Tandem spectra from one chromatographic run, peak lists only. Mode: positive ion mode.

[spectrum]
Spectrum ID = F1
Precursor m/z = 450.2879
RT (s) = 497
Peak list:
(450.2899, 1000)

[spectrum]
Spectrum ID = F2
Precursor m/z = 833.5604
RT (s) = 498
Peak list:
(833.5600, 1000)

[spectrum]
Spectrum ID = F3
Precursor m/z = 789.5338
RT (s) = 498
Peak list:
(789.5339, 1000)

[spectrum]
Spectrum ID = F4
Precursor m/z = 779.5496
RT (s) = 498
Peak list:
(133.0864, 7)
(309.2792, 95)
(310.2823, 8)
(779.5498, 1000)

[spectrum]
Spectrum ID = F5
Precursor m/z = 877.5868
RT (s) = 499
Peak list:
(200.9514, 27)
(216.9249, 18)
(226.9521, 29)
(336.9322, 17)
(745.5145, 87)
(746.5228, 28)
(828.5169, 18)
(875.5523, 47)
(876.0370, 37)
(877.5869, 1000)

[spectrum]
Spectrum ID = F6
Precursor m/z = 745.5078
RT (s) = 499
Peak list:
(745.5079, 1000)

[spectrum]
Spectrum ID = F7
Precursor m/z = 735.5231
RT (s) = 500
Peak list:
(309.2795, 35)
(735.5234, 1000)

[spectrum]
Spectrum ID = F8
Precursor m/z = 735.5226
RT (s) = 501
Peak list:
(133.0920, 8)
(158.9643, 17)
(200.9485, 26)
(216.9264, 8)
(226.9496, 27)
(307.2628, 27)
(309.2797, 33)
(336.9300, 8)
(732.4484, 13)
(735.5237, 1000)

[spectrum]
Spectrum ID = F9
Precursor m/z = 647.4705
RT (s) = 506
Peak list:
(90.9782, 48)
(158.9655, 32)
(200.9493, 27)
(644.0062, 30)
(644.3947, 26)
(645.4434, 70)
(647.4687, 1000)

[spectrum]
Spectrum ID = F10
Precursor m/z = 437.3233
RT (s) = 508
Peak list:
(435.3089, 285)
(437.3240, 1000)

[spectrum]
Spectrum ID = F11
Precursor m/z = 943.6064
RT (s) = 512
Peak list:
(133.0834, 36)
(158.9623, 42)
(200.9541, 89)
(226.9529, 129)
(307.2617, 108)
(308.2729, 27)
(336.9259, 38)
(877.5706, 32)
(878.5639, 26)
(943.6047, 1000)

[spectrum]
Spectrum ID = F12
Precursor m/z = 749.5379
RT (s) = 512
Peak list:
(158.9631, 7)
(200.9498, 10)
(216.9218, 15)
(226.9519, 18)
(352.9095, 7)
(410.8531, 6)
(420.8819, 6)
(724.7871, 7)
(746.5091, 12)
(749.5397, 1000)

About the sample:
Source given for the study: Marine Sediment
Instrument: impact
Extract: 50% methanol
Material: marine reef sediment
Method: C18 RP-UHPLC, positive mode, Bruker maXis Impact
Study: SEED Sediment Samples Dec 2018
Repository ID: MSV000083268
